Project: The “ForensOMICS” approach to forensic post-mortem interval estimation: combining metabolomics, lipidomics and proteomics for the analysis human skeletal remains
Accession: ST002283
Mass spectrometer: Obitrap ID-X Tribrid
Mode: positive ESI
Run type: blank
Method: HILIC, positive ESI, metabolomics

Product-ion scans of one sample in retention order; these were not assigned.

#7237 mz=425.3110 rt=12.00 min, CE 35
|mass|Int.|
|:-:|:-:|
|90.976|100|
|98.971|60|
|210.051|54|
|211.826|62|
|220.934|93|
|234.793|51|
|288.922|93|
|292.321|57|

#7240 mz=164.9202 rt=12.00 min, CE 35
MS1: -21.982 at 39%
|mass|Int.|
|:-:|:-:|
|50.974|100|
|51.682|81|
|52.739|98|
|52.851|63|
|53.683|75|
|54.464|71|
|60.082|78|
|67.298|69|
|96.170|66|
|102.596|69|
|105.886|86|
|137.186|73|
|152.490|86|

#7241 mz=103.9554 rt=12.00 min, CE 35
|mass|Int.|
|:-:|:-:|
|55.997|24|
|58.065|62|
|62.929|100|
|65.956|26|
|87.063|28|

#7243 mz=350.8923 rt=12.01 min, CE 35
|mass|Int.|
|:-:|:-:|
|89.060|44|
|90.976|100|
|112.071|38|
|123.925|37|
|151.096|37|
|185.228|36|
|225.890|43|
|282.904|40|
|313.190|37|

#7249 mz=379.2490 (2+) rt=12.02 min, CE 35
|mass|Int.|
|:-:|:-:|
|89.059|58|
|90.731|31|
|93.934|35|
|96.643|36|
|106.496|40|
|127.938|42|
|128.001|42|
|133.085|90|
|147.334|53|
|147.344|98|
|147.353|100|
|147.362|69|
|147.372|66|
|147.409|54|
|173.456|87|
|173.463|80|
|177.111|73|
|178.153|51|
|182.030|55|
|208.353|57|
|225.354|59|
|272.200|61|
|341.006|62|
|351.842|77|
|459.993|62|
|528.302|70|
|563.510|87|
|694.848|59|

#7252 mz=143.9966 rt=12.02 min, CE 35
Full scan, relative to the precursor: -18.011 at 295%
|mass|Int.|
|:-:|:-:|
|52.603|53|
|54.749|54|
|57.428|50|
|59.342|49|
|63.123|57|
|63.629|46|
|79.350|60|
|84.959|100|
|98.096|88|
|120.654|50|
|125.579|47|
|137.186|53|

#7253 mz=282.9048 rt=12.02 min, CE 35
|mass|Int.|
|:-:|:-:|
|73.031|23|
|87.909|23|
|87.980|27|
|89.059|100|
|133.086|29|
|136.887|24|
|178.025|26|
|262.755|23|

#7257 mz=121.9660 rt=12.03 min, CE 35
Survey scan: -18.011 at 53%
|mass|Int.|
|:-:|:-:|
|62.929|95|
|94.065|100|

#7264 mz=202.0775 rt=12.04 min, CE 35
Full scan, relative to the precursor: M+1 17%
|mass|Int.|
|:-:|:-:|
|54.973|3|
|58.065|3|
|76.972|3|
|86.096|4|
|92.887|3|
|102.091|3|
|103.135|3|
|195.034|3|
|202.077|100|

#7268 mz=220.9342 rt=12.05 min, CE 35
|mass|Int.|
|:-:|:-:|
|58.065|15|
|74.995|13|
|87.992|15|
|90.976|100|
|97.894|15|
|216.008|17|

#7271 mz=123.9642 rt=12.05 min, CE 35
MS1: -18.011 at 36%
|mass|Int.|
|:-:|:-:|
|95.033|100|

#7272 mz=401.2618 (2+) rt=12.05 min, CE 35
|mass|Int.|
|:-:|:-:|
|89.059|28|
|100.261|22|
|103.302|25|
|104.573|23|
|105.362|24|
|106.333|23|
|109.751|26|
|113.002|29|
|132.460|28|
|141.085|31|
|147.340|37|
|147.349|66|
|147.359|80|
|147.368|43|
|147.377|48|
|147.386|32|
|154.011|29|
|173.459|100|
|174.028|35|
|177.767|33|
|198.437|43|
|198.547|36|
|206.298|35|
|206.607|35|
|322.644|39|
|356.216|36|
|357.690|40|
|496.374|40|

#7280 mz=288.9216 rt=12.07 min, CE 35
|mass|Int.|
|:-:|:-:|
|57.070|23|
|86.036|6|
|90.976|100|
|145.166|7|
|162.814|7|
|171.137|38|
|197.025|7|
|220.934|37|

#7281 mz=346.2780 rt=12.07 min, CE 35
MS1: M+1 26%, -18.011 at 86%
|mass|Int.|
|:-:|:-:|
|75.026|75|
|90.934|13|
|92.873|12|
|93.036|92|
|97.883|14|
|117.073|39|
|212.989|15|
|304.230|100|
|305.763|15|

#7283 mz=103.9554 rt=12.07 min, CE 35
|mass|Int.|
|:-:|:-:|
|58.024|42|
|58.065|83|
|60.081|56|
|62.929|100|
|65.076|34|

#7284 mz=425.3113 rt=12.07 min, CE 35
|mass|Int.|
|:-:|:-:|
|90.976|74|
|164.920|74|
|169.972|49|
|220.934|89|
|288.922|100|
|324.282|55|

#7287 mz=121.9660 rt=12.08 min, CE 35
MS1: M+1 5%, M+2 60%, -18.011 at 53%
|mass|Int.|
|:-:|:-:|
|53.050|71|
|80.049|100|
|93.057|71|
|95.883|76|
|106.933|82|

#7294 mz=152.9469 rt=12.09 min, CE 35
|mass|Int.|
|:-:|:-:|
|52.191|90|
|64.923|79|
|65.875|100|
|66.315|73|
|67.054|78|
|71.335|81|
|78.540|87|
|89.378|96|
|122.863|80|

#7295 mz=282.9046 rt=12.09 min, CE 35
|mass|Int.|
|:-:|:-:|
|58.083|21|
|89.059|100|
|129.880|23|
|133.086|49|

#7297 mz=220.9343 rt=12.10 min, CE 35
|mass|Int.|
|:-:|:-:|
|56.456|17|
|56.812|17|
|64.316|16|
|65.162|15|
|79.569|14|
|90.976|100|
|100.176|17|
|109.356|16|
|136.795|14|
|173.459|58|
|173.466|17|
|197.286|14|

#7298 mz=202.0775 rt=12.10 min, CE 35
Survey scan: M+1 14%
|mass|Int.|
|:-:|:-:|
|102.091|3|
|124.879|3|
|131.041|3|
|162.871|3|
|199.204|3|
|200.114|3|
|202.077|100|

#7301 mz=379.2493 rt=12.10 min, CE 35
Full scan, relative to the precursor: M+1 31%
|mass|Int.|
|:-:|:-:|
|89.060|65|
|133.086|100|
|147.899|49|
|164.881|63|
|178.872|50|
|223.274|55|
|237.022|52|
|273.097|51|
|353.201|52|
|354.691|53|

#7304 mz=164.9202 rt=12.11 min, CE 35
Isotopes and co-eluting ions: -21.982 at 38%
|mass|Int.|
|:-:|:-:|
|72.952|76|
|96.019|83|
|97.935|80|
|164.920|100|

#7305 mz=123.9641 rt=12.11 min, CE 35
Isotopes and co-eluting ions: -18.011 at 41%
|mass|Int.|
|:-:|:-:|
|60.021|70|
|61.058|100|
|97.967|64|
|112.039|77|
|118.915|75|

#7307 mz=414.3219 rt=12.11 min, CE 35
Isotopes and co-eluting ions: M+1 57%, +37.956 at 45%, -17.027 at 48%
|mass|Int.|
|:-:|:-:|
|67.909|55|
|77.023|61|
|99.978|50|
|101.119|55|
|121.065|91|
|145.139|65|
|271.154|100|

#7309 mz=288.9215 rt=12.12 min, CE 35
|mass|Int.|
|:-:|:-:|
|57.070|20|
|60.016|10|
|90.976|100|
|146.939|8|
|146.946|8|
|156.046|7|
|171.138|31|
|220.934|22|

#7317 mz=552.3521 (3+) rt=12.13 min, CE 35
|mass|Int.|
|:-:|:-:|
|138.572|19|
|141.686|17|
|141.892|18|
|148.114|16|
|150.701|23|
|173.457|100|
|173.466|44|
|228.580|21|
|250.572|22|
|389.713|28|
|533.147|27|
|617.142|28|
|816.546|27|
|870.813|24|
|1476.424|28|

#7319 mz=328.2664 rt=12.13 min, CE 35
|mass|Int.|
|:-:|:-:|
|75.026|34|
|87.978|18|
|89.059|54|
|93.036|100|
|94.978|19|
|98.984|95|
|117.073|75|
|133.086|28|
|171.974|19|
|195.240|22|
|205.100|19|
|241.280|18|
|248.901|18|
|271.252|20|
|304.230|24|

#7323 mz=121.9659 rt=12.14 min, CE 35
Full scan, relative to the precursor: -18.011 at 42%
|mass|Int.|
|:-:|:-:|
|53.985|98|
|93.057|98|
|94.065|100|

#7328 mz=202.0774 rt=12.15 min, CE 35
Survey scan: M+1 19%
|mass|Int.|
|:-:|:-:|
|86.096|5|
|97.899|3|
|145.120|4|
|202.077|100|

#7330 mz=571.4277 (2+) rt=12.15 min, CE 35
|mass|Int.|
|:-:|:-:|
|118.559|12|
|119.543|16|
|120.469|12|
|122.300|15|
|132.228|16|
|133.085|38|
|147.138|16|
|173.462|100|
|185.009|17|
|191.972|18|
|200.719|23|
|208.653|18|
|218.119|19|
|243.151|19|
|286.352|22|
|358.538|21|
|370.548|24|
|371.869|21|
|376.784|22|
|592.578|22|

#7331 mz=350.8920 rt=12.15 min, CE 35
|mass|Int.|
|:-:|:-:|
|66.028|49|
|89.060|73|
|90.976|100|
|151.096|64|
|230.937|56|

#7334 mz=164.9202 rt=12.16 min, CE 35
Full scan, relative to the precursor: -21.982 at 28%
|mass|Int.|
|:-:|:-:|
|52.811|99|
|53.969|76|
|73.602|93|
|76.246|98|
|83.894|80|
|85.559|80|
|99.823|98|
|144.767|94|
|164.920|100|

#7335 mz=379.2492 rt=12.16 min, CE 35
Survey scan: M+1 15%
|mass|Int.|
|:-:|:-:|
|73.028|93|
|89.059|100|
|138.040|79|
|198.865|67|

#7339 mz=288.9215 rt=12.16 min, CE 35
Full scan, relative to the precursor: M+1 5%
|mass|Int.|
|:-:|:-:|
|57.070|35|
|72.079|12|
|72.933|12|
|75.076|10|
|90.976|100|
|171.138|44|
|177.962|11|
|204.193|10|
|220.934|29|

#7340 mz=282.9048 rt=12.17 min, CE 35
|mass|Int.|
|:-:|:-:|
|84.959|20|
|89.059|100|
|126.995|24|
|133.085|40|
|210.263|23|
|241.781|23|

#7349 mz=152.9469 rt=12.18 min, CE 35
|mass|Int.|
|:-:|:-:|
|52.955|87|
|80.926|88|
|84.927|88|
|105.082|99|
|107.001|100|

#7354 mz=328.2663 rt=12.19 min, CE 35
|mass|Int.|
|:-:|:-:|
|75.026|51|
|85.020|15|
|93.036|100|
|93.890|16|
|98.984|73|
|116.950|17|
|117.073|28|
|133.086|26|
|151.038|15|
|175.176|16|
|210.225|16|
|283.174|29|

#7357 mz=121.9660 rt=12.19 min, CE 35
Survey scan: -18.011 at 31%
|mass|Int.|
|:-:|:-:|
|72.945|49|
|80.049|71|
|93.057|100|
|94.065|66|
|97.042|47|

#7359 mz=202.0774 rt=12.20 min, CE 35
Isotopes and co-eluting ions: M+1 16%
|mass|Int.|
|:-:|:-:|
|102.091|4|
|102.951|3|
|121.927|4|
|142.917|4|
|157.127|4|
|202.077|100|

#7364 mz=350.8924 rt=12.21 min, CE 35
|mass|Int.|
|:-:|:-:|
|69.103|40|
|89.059|49|
|90.976|100|
|95.896|39|
|106.132|36|
|128.920|36|
|151.096|85|
|223.156|40|
|282.905|58|

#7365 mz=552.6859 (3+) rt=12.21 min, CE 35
|mass|Int.|
|:-:|:-:|
|141.018|47|
|169.331|55|
|173.456|100|
|173.463|90|
|209.409|54|
|291.395|63|
|303.794|56|
|311.530|59|
|482.698|70|
|584.378|65|
|916.579|79|
|1169.065|76|
|1239.819|75|
|1272.535|68|
|1511.099|73|

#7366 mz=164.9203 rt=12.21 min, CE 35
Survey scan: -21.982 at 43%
|mass|Int.|
|:-:|:-:|
|68.027|58|
|73.096|58|
|94.895|71|
|164.920|100|

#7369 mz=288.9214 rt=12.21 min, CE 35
|mass|Int.|
|:-:|:-:|
|57.070|24|
|78.877|7|
|89.012|8|
|90.976|100|
|105.918|7|
|171.138|39|
|187.168|8|
|220.934|19|
|265.892|8|

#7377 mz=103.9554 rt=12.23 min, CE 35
|mass|Int.|
|:-:|:-:|
|50.570|27|
|50.851|28|
|55.758|28|
|58.065|84|
|61.630|28|
|62.929|100|
|74.379|31|

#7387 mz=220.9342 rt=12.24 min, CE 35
|mass|Int.|
|:-:|:-:|
|54.084|17|
|58.065|21|
|76.014|19|
|82.102|16|
|90.976|100|
|177.005|17|

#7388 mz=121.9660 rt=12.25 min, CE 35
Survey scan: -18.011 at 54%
|mass|Int.|
|:-:|:-:|
|70.102|74|
|73.976|62|
|79.054|64|
|93.057|73|
|94.065|100|

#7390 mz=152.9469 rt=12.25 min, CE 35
|mass|Int.|
|:-:|:-:|
|63.692|92|
|84.230|100|
|116.662|88|
|120.317|95|

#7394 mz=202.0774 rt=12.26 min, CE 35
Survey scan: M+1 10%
|mass|Int.|
|:-:|:-:|
|76.882|4|
|132.897|3|
|165.087|3|
|202.077|100|

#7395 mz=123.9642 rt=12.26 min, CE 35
|mass|Int.|
|:-:|:-:|
|54.000|73|
|80.028|76|
|80.963|100|
|96.044|93|
|108.864|69|

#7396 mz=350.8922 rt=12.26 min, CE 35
|mass|Int.|
|:-:|:-:|
|62.922|30|
|76.250|31|
|84.306|32|
|86.699|32|
|88.529|27|
|90.976|58|
|151.096|30|
|173.458|100|
